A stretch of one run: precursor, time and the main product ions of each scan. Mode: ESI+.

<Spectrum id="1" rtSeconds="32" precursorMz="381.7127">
<msms>
<ion mz="343.236" ab="43"/>
<ion mz="292.131" ab="47"/>
<ion mz="240.136" ab="104"/>
<ion mz="239.151" ab="101"/>
<ion mz="215.140" ab="187"/>
<ion mz="181.098" ab="156"/>
<ion mz="147.044" ab="90"/>
<ion mz="137.079" ab="89"/>
<ion mz="136.076" ab="1000"/>
<ion mz="129.102" ab="286"/>
<ion mz="119.049" ab="103"/>
<ion mz="91.054" ab="89"/>
<ion mz="84.080" ab="69"/>
<ion mz="84.044" ab="59"/>
</msms>
</Spectrum>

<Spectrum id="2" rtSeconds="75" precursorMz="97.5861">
<msms>
<ion mz="97.586" ab="1000"/>
<ion mz="94.065" ab="63"/>
</msms>
</Spectrum>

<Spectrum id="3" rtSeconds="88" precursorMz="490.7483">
<msms>
<ion mz="488.251" ab="38"/>
<ion mz="361.693" ab="99"/>
<ion mz="361.191" ab="376"/>
<ion mz="360.689" ab="1000"/>
<ion mz="341.183" ab="48"/>
<ion mz="261.125" ab="43"/>
<ion mz="245.130" ab="65"/>
<ion mz="244.130" ab="55"/>
<ion mz="217.133" ab="27"/>
<ion mz="129.102" ab="87"/>
<ion mz="120.081" ab="31"/>
<ion mz="116.070" ab="138"/>
<ion mz="110.071" ab="108"/>
<ion mz="84.080" ab="37"/>
</msms>
</Spectrum>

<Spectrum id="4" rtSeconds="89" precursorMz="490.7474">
<msms>
<ion mz="488.255" ab="30"/>
<ion mz="361.691" ab="86"/>
<ion mz="361.190" ab="380"/>
<ion mz="360.689" ab="1000"/>
<ion mz="341.184" ab="63"/>
<ion mz="261.126" ab="37"/>
<ion mz="245.132" ab="51"/>
<ion mz="244.130" ab="79"/>
<ion mz="217.133" ab="44"/>
<ion mz="129.103" ab="79"/>
<ion mz="120.081" ab="42"/>
<ion mz="116.070" ab="166"/>
<ion mz="110.071" ab="84"/>
<ion mz="84.080" ab="43"/>
</msms>
</Spectrum>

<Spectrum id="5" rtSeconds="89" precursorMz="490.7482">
<msms>
<ion mz="488.253" ab="40"/>
<ion mz="361.692" ab="79"/>
<ion mz="361.191" ab="382"/>
<ion mz="360.689" ab="1000"/>
<ion mz="341.183" ab="54"/>
<ion mz="261.125" ab="34"/>
<ion mz="245.128" ab="57"/>
<ion mz="244.131" ab="81"/>
<ion mz="129.103" ab="101"/>
<ion mz="120.081" ab="52"/>
<ion mz="116.070" ab="145"/>
<ion mz="110.071" ab="115"/>
<ion mz="84.080" ab="40"/>
<ion mz="84.044" ab="52"/>
</msms>
</Spectrum>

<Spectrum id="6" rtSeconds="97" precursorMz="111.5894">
<msms>
<ion mz="111.589" ab="1000"/>
<ion mz="103.075" ab="33"/>
<ion mz="96.085" ab="34"/>
<ion mz="82.020" ab="26"/>
</msms>
</Spectrum>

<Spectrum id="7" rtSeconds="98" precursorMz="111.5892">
<msms>
<ion mz="108.067" ab="542"/>
<ion mz="107.062" ab="583"/>
<ion mz="106.066" ab="458"/>
<ion mz="105.053" ab="396"/>
<ion mz="95.117" ab="521"/>
<ion mz="94.066" ab="438"/>
<ion mz="82.064" ab="521"/>
<ion mz="80.049" ab="1000"/>
</msms>
</Spectrum>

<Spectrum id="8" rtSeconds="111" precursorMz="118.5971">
<msms>
<ion mz="111.091" ab="644"/>
<ion mz="110.078" ab="778"/>
<ion mz="106.098" ab="444"/>
<ion mz="100.089" ab="1000"/>
<ion mz="95.062" ab="467"/>
<ion mz="89.074" ab="689"/>
<ion mz="80.049" ab="667"/>
</msms>
</Spectrum>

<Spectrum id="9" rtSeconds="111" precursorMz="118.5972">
<msms>
<ion mz="110.084" ab="707"/>
<ion mz="109.076" ab="342"/>
<ion mz="108.081" ab="512"/>
<ion mz="96.076" ab="512"/>
<ion mz="80.050" ab="1000"/>
<ion mz="78.047" ab="634"/>
</msms>
</Spectrum>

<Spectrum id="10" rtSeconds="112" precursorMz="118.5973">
<msms>
<ion mz="111.088" ab="840"/>
<ion mz="109.079" ab="1000"/>
<ion mz="100.087" ab="880"/>
<ion mz="95.068" ab="640"/>
<ion mz="94.065" ab="600"/>
</msms>
</Spectrum>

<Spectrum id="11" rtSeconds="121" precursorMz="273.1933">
<msms>
<ion mz="273.195" ab="1000"/>
<ion mz="257.174" ab="54"/>
<ion mz="256.169" ab="150"/>
<ion mz="255.184" ab="54"/>
<ion mz="232.130" ab="49"/>
<ion mz="214.145" ab="127"/>
<ion mz="175.125" ab="97"/>
<ion mz="159.098" ab="64"/>
<ion mz="158.093" ab="324"/>
<ion mz="130.100" ab="47"/>
<ion mz="120.076" ab="58"/>
<ion mz="116.068" ab="133"/>
<ion mz="115.087" ab="62"/>
<ion mz="112.087" ab="53"/>
</msms>
</Spectrum>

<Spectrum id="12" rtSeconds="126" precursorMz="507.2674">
<msms>
<ion mz="507.268" ab="1000"/>
<ion mz="420.218" ab="39"/>
<ion mz="395.207" ab="37"/>
<ion mz="385.685" ab="47"/>
<ion mz="377.195" ab="57"/>
<ion mz="266.162" ab="109"/>
<ion mz="245.168" ab="40"/>
<ion mz="244.167" ab="359"/>
<ion mz="226.156" ab="42"/>
<ion mz="147.113" ab="52"/>
<ion mz="129.102" ab="121"/>
<ion mz="120.080" ab="32"/>
<ion mz="110.071" ab="467"/>
<ion mz="84.080" ab="110"/>
</msms>
</Spectrum>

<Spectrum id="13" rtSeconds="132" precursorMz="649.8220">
<msms>
<ion mz="649.822" ab="667"/>
<ion mz="541.766" ab="146"/>
<ion mz="493.739" ab="106"/>
<ion mz="493.240" ab="242"/>
<ion mz="413.162" ab="112"/>
<ion mz="388.171" ab="84"/>
<ion mz="349.164" ab="80"/>
<ion mz="315.176" ab="139"/>
<ion mz="314.172" ab="1000"/>
<ion mz="285.103" ab="124"/>
<ion mz="235.120" ab="103"/>
<ion mz="221.104" ab="168"/>
<ion mz="217.119" ab="292"/>
<ion mz="110.072" ab="75"/>
</msms>
</Spectrum>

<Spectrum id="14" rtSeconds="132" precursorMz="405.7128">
<msms>
<ion mz="391.199" ab="73"/>
<ion mz="292.130" ab="57"/>
<ion mz="245.132" ab="60"/>
<ion mz="244.130" ab="453"/>
<ion mz="181.098" ab="139"/>
<ion mz="147.077" ab="120"/>
<ion mz="147.044" ab="114"/>
<ion mz="137.079" ab="95"/>
<ion mz="136.076" ab="1000"/>
<ion mz="130.049" ab="55"/>
<ion mz="129.102" ab="116"/>
<ion mz="120.080" ab="61"/>
<ion mz="119.049" ab="85"/>
<ion mz="91.054" ab="73"/>
</msms>
</Spectrum>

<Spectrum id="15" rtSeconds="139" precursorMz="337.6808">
<msms>
<ion mz="268.167" ab="47"/>
<ion mz="261.125" ab="160"/>
<ion mz="245.134" ab="93"/>
<ion mz="244.131" ab="1000"/>
<ion mz="234.133" ab="27"/>
<ion mz="233.130" ab="198"/>
<ion mz="227.104" ab="123"/>
<ion mz="171.114" ab="138"/>
<ion mz="147.077" ab="217"/>
<ion mz="144.122" ab="52"/>
<ion mz="143.118" ab="694"/>
<ion mz="136.076" ab="108"/>
<ion mz="130.050" ab="161"/>
<ion mz="84.044" ab="79"/>
</msms>
</Spectrum>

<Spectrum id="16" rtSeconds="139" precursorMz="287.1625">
<msms>
<ion mz="215.131" ab="56"/>
<ion mz="214.131" ab="632"/>
<ion mz="197.104" ab="72"/>
<ion mz="186.137" ab="170"/>
<ion mz="169.109" ab="129"/>
<ion mz="157.109" ab="54"/>
<ion mz="156.094" ab="51"/>
<ion mz="155.082" ab="69"/>
<ion mz="142.098" ab="331"/>
<ion mz="127.087" ab="120"/>
<ion mz="120.080" ab="115"/>
<ion mz="117.075" ab="42"/>
<ion mz="116.070" ab="1000"/>
<ion mz="112.087" ab="115"/>
</msms>
</Spectrum>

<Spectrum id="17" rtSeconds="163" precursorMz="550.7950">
<msms>
<ion mz="365.220" ab="187"/>
<ion mz="360.193" ab="48"/>
<ion mz="337.226" ab="130"/>
<ion mz="263.141" ab="95"/>
<ion mz="245.130" ab="81"/>
<ion mz="235.146" ab="156"/>
<ion mz="231.118" ab="99"/>
<ion mz="230.115" ab="1000"/>
<ion mz="217.134" ab="128"/>
<ion mz="213.088" ab="95"/>
<ion mz="183.150" ab="89"/>
<ion mz="155.082" ab="192"/>
<ion mz="136.076" ab="271"/>
<ion mz="120.080" ab="46"/>
</msms>
</Spectrum>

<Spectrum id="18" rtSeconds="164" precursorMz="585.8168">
<msms>
<ion mz="577.304" ab="108"/>
<ion mz="365.220" ab="130"/>
<ion mz="337.224" ab="115"/>
<ion mz="333.181" ab="127"/>
<ion mz="305.187" ab="95"/>
<ion mz="231.118" ab="111"/>
<ion mz="230.115" ab="1000"/>
<ion mz="229.154" ab="65"/>
<ion mz="217.136" ab="99"/>
<ion mz="213.088" ab="69"/>
<ion mz="183.151" ab="72"/>
<ion mz="155.081" ab="89"/>
<ion mz="142.123" ab="503"/>
<ion mz="120.081" ab="63"/>
</msms>
</Spectrum>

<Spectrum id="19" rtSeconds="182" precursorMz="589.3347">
<msms>
<ion mz="327.214" ab="124"/>
<ion mz="326.210" ab="1000"/>
<ion mz="319.145" ab="102"/>
<ion mz="264.135" ab="323"/>
<ion mz="245.114" ab="80"/>
<ion mz="237.128" ab="71"/>
<ion mz="236.140" ab="364"/>
<ion mz="229.155" ab="252"/>
<ion mz="219.115" ab="252"/>
<ion mz="184.077" ab="318"/>
<ion mz="163.051" ab="156"/>
<ion mz="152.034" ab="86"/>
<ion mz="151.051" ab="364"/>
<ion mz="86.096" ab="74"/>
</msms>
</Spectrum>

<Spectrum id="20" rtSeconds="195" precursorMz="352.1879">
<msms>
<ion mz="352.189" ab="604"/>
<ion mz="307.201" ab="30"/>
<ion mz="279.206" ab="30"/>
<ion mz="236.112" ab="146"/>
<ion mz="235.108" ab="1000"/>
<ion mz="207.115" ab="65"/>
<ion mz="194.119" ab="100"/>
<ion mz="179.119" ab="608"/>
<ion mz="148.111" ab="30"/>
<ion mz="137.104" ab="85"/>
<ion mz="124.076" ab="45"/>
<ion mz="123.055" ab="91"/>
<ion mz="117.072" ab="30"/>
<ion mz="84.043" ab="31"/>
</msms>
</Spectrum>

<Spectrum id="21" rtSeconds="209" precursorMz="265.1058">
<msms>
<ion mz="265.104" ab="1000"/>
<ion mz="263.140" ab="38"/>
<ion mz="258.779" ab="40"/>
<ion mz="234.086" ab="41"/>
<ion mz="223.182" ab="35"/>
<ion mz="220.131" ab="103"/>
<ion mz="198.953" ab="36"/>
<ion mz="158.105" ab="62"/>
<ion mz="148.079" ab="41"/>
<ion mz="147.112" ab="62"/>
<ion mz="132.088" ab="52"/>
<ion mz="126.055" ab="32"/>
<ion mz="113.064" ab="52"/>
<ion mz="86.098" ab="40"/>
</msms>
</Spectrum>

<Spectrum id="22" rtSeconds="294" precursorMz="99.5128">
<msms>
<ion mz="99.511" ab="846"/>
<ion mz="90.510" ab="1000"/>
<ion mz="88.023" ab="423"/>
</msms>
</Spectrum>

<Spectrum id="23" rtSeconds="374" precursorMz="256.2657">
<msms>
<ion mz="256.266" ab="1000"/>
<ion mz="243.896" ab="75"/>
<ion mz="233.900" ab="150"/>
<ion mz="210.885" ab="64"/>
<ion mz="208.011" ab="75"/>
<ion mz="190.004" ab="93"/>
<ion mz="163.062" ab="100"/>
<ion mz="159.988" ab="64"/>
<ion mz="136.962" ab="125"/>
<ion mz="133.972" ab="100"/>
<ion mz="125.031" ab="82"/>
<ion mz="118.966" ab="68"/>
<ion mz="118.950" ab="64"/>
<ion mz="115.966" ab="89"/>
</msms>
</Spectrum>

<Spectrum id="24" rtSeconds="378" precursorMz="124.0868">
<msms>
<ion mz="124.089" ab="1000"/>
<ion mz="116.974" ab="181"/>
<ion mz="106.075" ab="70"/>
<ion mz="106.058" ab="107"/>
<ion mz="83.058" ab="74"/>
</msms>
</Spectrum>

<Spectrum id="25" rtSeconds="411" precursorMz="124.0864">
<msms>
<ion mz="124.088" ab="1000"/>
<ion mz="116.971" ab="99"/>
<ion mz="106.069" ab="94"/>
<ion mz="105.068" ab="61"/>
<ion mz="83.059" ab="39"/>
<ion mz="82.063" ab="75"/>
<ion mz="74.936" ab="53"/>
</msms>
</Spectrum>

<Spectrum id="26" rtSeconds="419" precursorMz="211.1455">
<msms>
<ion mz="211.146" ab="1000"/>
<ion mz="192.101" ab="33"/>
<ion mz="183.152" ab="102"/>
<ion mz="169.053" ab="38"/>
<ion mz="168.070" ab="38"/>
<ion mz="155.156" ab="89"/>
<ion mz="154.066" ab="29"/>
<ion mz="153.065" ab="47"/>
<ion mz="114.090" ab="35"/>
<ion mz="98.056" ab="42"/>
<ion mz="86.095" ab="47"/>
</msms>
</Spectrum>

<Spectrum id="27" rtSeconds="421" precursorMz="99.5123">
<msms>
<ion mz="97.995" ab="154"/>
<ion mz="97.008" ab="1000"/>
<ion mz="88.909" ab="51"/>
<ion mz="88.006" ab="451"/>
</msms>
</Spectrum>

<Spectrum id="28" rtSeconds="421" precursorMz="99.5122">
<msms>
<ion mz="98.004" ab="185"/>
<ion mz="97.029" ab="159"/>
<ion mz="97.010" ab="1000"/>
<ion mz="93.955" ab="89"/>
<ion mz="88.002" ab="378"/>
</msms>
</Spectrum>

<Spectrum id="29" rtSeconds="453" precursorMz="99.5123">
<msms>
<ion mz="99.512" ab="108"/>
<ion mz="98.001" ab="90"/>
<ion mz="97.511" ab="63"/>
<ion mz="97.010" ab="1000"/>
<ion mz="88.005" ab="77"/>
</msms>
</Spectrum>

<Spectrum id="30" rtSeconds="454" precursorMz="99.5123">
<msms>
<ion mz="98.008" ab="173"/>
<ion mz="97.009" ab="1000"/>
<ion mz="88.003" ab="173"/>
<ion mz="83.994" ab="266"/>
<ion mz="79.995" ab="237"/>
<ion mz="74.936" ab="86"/>
</msms>
</Spectrum>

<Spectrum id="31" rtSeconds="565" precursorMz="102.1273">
<msms>
<ion mz="102.127" ab="1000"/>
<ion mz="102.082" ab="54"/>
<ion mz="102.068" ab="69"/>
<ion mz="101.072" ab="353"/>
</msms>
</Spectrum>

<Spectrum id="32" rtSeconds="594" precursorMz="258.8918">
<msms>
<ion mz="231.097" ab="96"/>
<ion mz="220.086" ab="103"/>
<ion mz="218.175" ab="51"/>
<ion mz="217.095" ab="81"/>
<ion mz="208.905" ab="77"/>
<ion mz="207.218" ab="92"/>
<ion mz="202.139" ab="88"/>
<ion mz="190.904" ab="70"/>
<ion mz="135.103" ab="96"/>
<ion mz="90.976" ab="1000"/>
</msms>
</Spectrum>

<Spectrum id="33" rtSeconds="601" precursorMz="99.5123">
<msms>
<ion mz="98.008" ab="73"/>
<ion mz="97.112" ab="29"/>
<ion mz="97.072" ab="30"/>
<ion mz="97.009" ab="1000"/>
<ion mz="96.005" ab="28"/>
<ion mz="93.956" ab="29"/>
<ion mz="93.000" ab="30"/>
<ion mz="92.947" ab="56"/>
<ion mz="89.001" ab="114"/>
<ion mz="88.005" ab="385"/>
<ion mz="78.999" ab="36"/>
<ion mz="74.937" ab="18"/>
</msms>
</Spectrum>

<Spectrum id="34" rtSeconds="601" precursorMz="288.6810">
<msms>
<ion mz="263.897" ab="224"/>
<ion mz="251.143" ab="273"/>
<ion mz="223.158" ab="639"/>
<ion mz="211.103" ab="219"/>
<ion mz="207.136" ab="234"/>
<ion mz="178.135" ab="634"/>
<ion mz="167.888" ab="385"/>
<ion mz="165.114" ab="234"/>
<ion mz="131.983" ab="200"/>
<ion mz="124.087" ab="210"/>
<ion mz="116.067" ab="678"/>
<ion mz="111.070" ab="176"/>
<ion mz="110.070" ab="1000"/>
<ion mz="86.093" ab="332"/>
</msms>
</Spectrum>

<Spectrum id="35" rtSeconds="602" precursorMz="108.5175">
<msms>
<ion mz="106.014" ab="498"/>
<ion mz="105.011" ab="78"/>
<ion mz="100.009" ab="76"/>
<ion mz="98.015" ab="138"/>
<ion mz="97.009" ab="471"/>
<ion mz="96.009" ab="960"/>
<ion mz="95.010" ab="82"/>
<ion mz="93.959" ab="53"/>
<ion mz="88.078" ab="56"/>
<ion mz="88.003" ab="135"/>
<ion mz="87.104" ab="53"/>
<ion mz="87.004" ab="1000"/>
<ion mz="86.008" ab="147"/>
<ion mz="77.999" ab="80"/>
</msms>
</Spectrum>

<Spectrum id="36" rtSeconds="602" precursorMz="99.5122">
<msms>
<ion mz="98.008" ab="104"/>
<ion mz="97.030" ab="56"/>
<ion mz="97.010" ab="1000"/>
<ion mz="96.013" ab="59"/>
<ion mz="93.000" ab="37"/>
<ion mz="92.948" ab="39"/>
<ion mz="90.949" ab="21"/>
<ion mz="89.002" ab="16"/>
<ion mz="88.004" ab="374"/>
<ion mz="87.005" ab="44"/>
<ion mz="79.941" ab="22"/>
<ion mz="79.018" ab="23"/>
<ion mz="78.999" ab="52"/>
<ion mz="74.937" ab="51"/>
</msms>
</Spectrum>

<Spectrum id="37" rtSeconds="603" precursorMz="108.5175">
<msms>
<ion mz="107.015" ab="55"/>
<ion mz="106.015" ab="166"/>
<ion mz="105.015" ab="218"/>
<ion mz="99.941" ab="33"/>
<ion mz="99.014" ab="67"/>
<ion mz="98.013" ab="68"/>
<ion mz="97.009" ab="124"/>
<ion mz="96.009" ab="988"/>
<ion mz="95.011" ab="268"/>
<ion mz="89.957" ab="43"/>
<ion mz="89.004" ab="38"/>
<ion mz="87.004" ab="1000"/>
<ion mz="86.007" ab="211"/>
<ion mz="84.003" ab="39"/>
</msms>
</Spectrum>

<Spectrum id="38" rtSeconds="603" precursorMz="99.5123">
<msms>
<ion mz="98.008" ab="171"/>
<ion mz="97.122" ab="50"/>
<ion mz="97.085" ab="55"/>
<ion mz="97.009" ab="1000"/>
<ion mz="96.009" ab="376"/>
<ion mz="92.948" ab="41"/>
<ion mz="90.948" ab="30"/>
<ion mz="88.025" ab="78"/>
<ion mz="88.003" ab="465"/>
<ion mz="87.005" ab="369"/>
<ion mz="81.937" ab="21"/>
<ion mz="78.997" ab="30"/>
<ion mz="78.930" ab="28"/>
</msms>
</Spectrum>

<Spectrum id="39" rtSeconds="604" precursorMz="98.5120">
<msms>
<ion mz="97.010" ab="83"/>
<ion mz="96.992" ab="21"/>
<ion mz="96.093" ab="24"/>
<ion mz="96.009" ab="1000"/>
<ion mz="95.007" ab="23"/>
<ion mz="94.009" ab="28"/>
<ion mz="90.949" ab="51"/>
<ion mz="88.954" ab="24"/>
<ion mz="88.022" ab="22"/>
<ion mz="87.004" ab="868"/>
<ion mz="86.006" ab="36"/>
<ion mz="78.997" ab="19"/>
<ion mz="78.003" ab="98"/>
</msms>
</Spectrum>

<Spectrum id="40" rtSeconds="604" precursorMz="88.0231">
<msms>
<ion mz="86.006" ab="960"/>
<ion mz="82.996" ab="960"/>
<ion mz="77.995" ab="1000"/>
</msms>
</Spectrum>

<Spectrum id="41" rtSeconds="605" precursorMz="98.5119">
<msms>
<ion mz="97.009" ab="131"/>
<ion mz="96.108" ab="15"/>
<ion mz="96.009" ab="1000"/>
<ion mz="92.948" ab="22"/>
<ion mz="92.001" ab="19"/>
<ion mz="90.950" ab="52"/>
<ion mz="88.982" ab="16"/>
<ion mz="87.004" ab="926"/>
<ion mz="86.932" ab="24"/>
<ion mz="86.008" ab="81"/>
<ion mz="78.000" ab="139"/>
<ion mz="76.999" ab="22"/>
</msms>
</Spectrum>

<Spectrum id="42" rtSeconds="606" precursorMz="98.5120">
<msms>
<ion mz="97.011" ab="69"/>
<ion mz="96.118" ab="12"/>
<ion mz="96.009" ab="862"/>
<ion mz="95.012" ab="30"/>
<ion mz="92.928" ab="13"/>
<ion mz="90.947" ab="42"/>
<ion mz="89.965" ab="13"/>
<ion mz="88.952" ab="10"/>
<ion mz="88.005" ab="32"/>
<ion mz="87.004" ab="1000"/>
<ion mz="86.006" ab="64"/>
<ion mz="77.999" ab="23"/>
<ion mz="77.000" ab="19"/>
</msms>
</Spectrum>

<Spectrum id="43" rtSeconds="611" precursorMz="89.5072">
<msms>
<ion mz="87.004" ab="1000"/>
<ion mz="86.880" ab="10"/>
<ion mz="86.005" ab="72"/>
<ion mz="78.002" ab="20"/>
</msms>
</Spectrum>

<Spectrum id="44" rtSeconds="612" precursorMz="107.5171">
<msms>
<ion mz="99.012" ab="155"/>
<ion mz="97.952" ab="77"/>
<ion mz="96.008" ab="1000"/>
<ion mz="95.011" ab="773"/>
<ion mz="88.953" ab="93"/>
<ion mz="87.002" ab="660"/>
<ion mz="86.004" ab="814"/>
<ion mz="77.001" ab="119"/>
</msms>
</Spectrum>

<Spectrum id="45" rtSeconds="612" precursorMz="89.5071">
<msms>
<ion mz="87.087" ab="18"/>
<ion mz="87.004" ab="1000"/>
<ion mz="86.088" ab="10"/>
<ion mz="78.000" ab="26"/>
</msms>
</Spectrum>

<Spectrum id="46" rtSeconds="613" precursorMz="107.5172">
<msms>
<ion mz="105.026" ab="80"/>
<ion mz="105.014" ab="103"/>
<ion mz="98.011" ab="80"/>
<ion mz="97.021" ab="64"/>
<ion mz="96.010" ab="412"/>
<ion mz="95.013" ab="424"/>
<ion mz="88.931" ab="174"/>
<ion mz="87.005" ab="463"/>
<ion mz="86.006" ab="1000"/>
</msms>
</Spectrum>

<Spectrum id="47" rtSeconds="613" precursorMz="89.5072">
<msms>
<ion mz="87.004" ab="1000"/>
<ion mz="86.006" ab="61"/>
<ion mz="84.003" ab="15"/>
<ion mz="77.999" ab="84"/>
<ion mz="77.005" ab="14"/>
<ion mz="74.997" ab="10"/>
</msms>
</Spectrum>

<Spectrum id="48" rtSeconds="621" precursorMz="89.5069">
<msms>
<ion mz="87.123" ab="12"/>
<ion mz="87.076" ab="15"/>
<ion mz="87.059" ab="32"/>
<ion mz="87.004" ab="1000"/>
<ion mz="86.006" ab="86"/>
<ion mz="83.997" ab="19"/>
<ion mz="81.997" ab="19"/>
<ion mz="78.090" ab="13"/>
<ion mz="78.001" ab="19"/>
</msms>
</Spectrum>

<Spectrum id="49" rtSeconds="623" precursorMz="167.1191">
<msms>
<ion mz="167.119" ab="575"/>
<ion mz="162.008" ab="121"/>
<ion mz="155.976" ab="70"/>
<ion mz="150.104" ab="72"/>
<ion mz="149.110" ab="101"/>
<ion mz="145.972" ab="157"/>
<ion mz="144.000" ab="83"/>
<ion mz="139.127" ab="119"/>
<ion mz="138.997" ab="67"/>
<ion mz="134.081" ab="63"/>
<ion mz="122.973" ab="63"/>
<ion mz="121.965" ab="65"/>
<ion mz="102.968" ab="115"/>
<ion mz="84.960" ab="1000"/>
</msms>
</Spectrum>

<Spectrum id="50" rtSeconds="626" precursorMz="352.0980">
<msms>
<ion mz="332.076" ab="94"/>
<ion mz="331.122" ab="87"/>
<ion mz="330.076" ab="133"/>
<ion mz="329.082" ab="1000"/>
<ion mz="328.993" ab="108"/>
<ion mz="328.093" ab="131"/>
<ion mz="311.072" ab="218"/>
<ion mz="303.907" ab="85"/>
<ion mz="287.030" ab="85"/>
<ion mz="285.082" ab="117"/>
<ion mz="281.062" ab="209"/>
<ion mz="225.041" ab="85"/>
<ion mz="169.985" ab="96"/>
<ion mz="151.051" ab="101"/>
</msms>
</Spectrum>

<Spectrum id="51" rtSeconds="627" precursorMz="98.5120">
<msms>
<ion mz="96.010" ab="781"/>
<ion mz="89.961" ab="37"/>
<ion mz="87.095" ab="63"/>
<ion mz="87.004" ab="1000"/>
<ion mz="86.008" ab="47"/>
<ion mz="77.999" ab="52"/>
<ion mz="77.001" ab="47"/>
</msms>
</Spectrum>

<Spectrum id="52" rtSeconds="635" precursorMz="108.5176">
<msms>
<ion mz="105.015" ab="183"/>
<ion mz="98.015" ab="80"/>
<ion mz="97.011" ab="86"/>
<ion mz="96.008" ab="318"/>
<ion mz="95.013" ab="64"/>
<ion mz="87.003" ab="1000"/>
<ion mz="86.010" ab="187"/>
<ion mz="77.994" ab="73"/>
</msms>
</Spectrum>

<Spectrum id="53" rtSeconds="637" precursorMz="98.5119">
<msms>
<ion mz="96.010" ab="1000"/>
<ion mz="95.006" ab="34"/>
<ion mz="90.947" ab="36"/>
<ion mz="87.003" ab="345"/>
<ion mz="86.004" ab="64"/>
<ion mz="77.998" ab="171"/>
</msms>
</Spectrum>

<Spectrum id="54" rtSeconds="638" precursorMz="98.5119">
<msms>
<ion mz="97.011" ab="67"/>
<ion mz="96.009" ab="1000"/>
<ion mz="95.012" ab="43"/>
<ion mz="87.057" ab="43"/>
<ion mz="87.005" ab="470"/>
<ion mz="86.007" ab="48"/>
</msms>
</Spectrum>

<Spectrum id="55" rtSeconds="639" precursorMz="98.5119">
<msms>
<ion mz="96.008" ab="1000"/>
<ion mz="95.013" ab="52"/>
<ion mz="88.005" ab="47"/>
<ion mz="87.003" ab="270"/>
<ion mz="86.006" ab="68"/>
<ion mz="78.000" ab="55"/>
</msms>
</Spectrum>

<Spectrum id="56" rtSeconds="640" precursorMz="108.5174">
<msms>
<ion mz="105.012" ab="256"/>
<ion mz="96.009" ab="1000"/>
<ion mz="90.903" ab="59"/>
<ion mz="87.005" ab="719"/>
<ion mz="86.009" ab="100"/>
<ion mz="85.999" ab="63"/>
<ion mz="82.994" ab="81"/>
<ion mz="77.999" ab="259"/>
</msms>
</Spectrum>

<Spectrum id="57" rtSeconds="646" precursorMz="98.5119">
<msms>
<ion mz="96.010" ab="1000"/>
<ion mz="87.007" ab="403"/>
</msms>
</Spectrum>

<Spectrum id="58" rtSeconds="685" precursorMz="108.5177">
<msms>
<ion mz="106.014" ab="84"/>
<ion mz="105.032" ab="76"/>
<ion mz="98.012" ab="66"/>
<ion mz="97.012" ab="74"/>
<ion mz="96.008" ab="1000"/>
<ion mz="95.020" ab="42"/>
<ion mz="95.005" ab="68"/>
<ion mz="90.902" ab="161"/>
<ion mz="87.004" ab="634"/>
<ion mz="86.004" ab="74"/>
<ion mz="77.999" ab="87"/>
</msms>
</Spectrum>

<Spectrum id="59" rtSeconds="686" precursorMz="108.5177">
<msms>
<ion mz="106.013" ab="77"/>
<ion mz="105.013" ab="267"/>
<ion mz="99.000" ab="74"/>
<ion mz="96.010" ab="935"/>
<ion mz="95.015" ab="181"/>
<ion mz="90.946" ab="74"/>
<ion mz="87.004" ab="1000"/>
<ion mz="86.002" ab="80"/>
</msms>
</Spectrum>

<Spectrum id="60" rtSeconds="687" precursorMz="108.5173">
<msms>
<ion mz="107.014" ab="75"/>
<ion mz="106.016" ab="91"/>
<ion mz="105.014" ab="107"/>
<ion mz="96.010" ab="1000"/>
<ion mz="94.007" ab="103"/>
<ion mz="87.103" ab="69"/>
<ion mz="87.004" ab="828"/>
<ion mz="86.937" ab="38"/>
<ion mz="86.005" ab="81"/>
</msms>
</Spectrum>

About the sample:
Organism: Enterobacter cloacae
MS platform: maXis 4G
Extract: solid-phase extraction, methanol eluate
Material: culture supernatant
Medium: tryptic soy broth
Study: AMG Bloom Attack
Keywords: bacteria, cultures, bloom
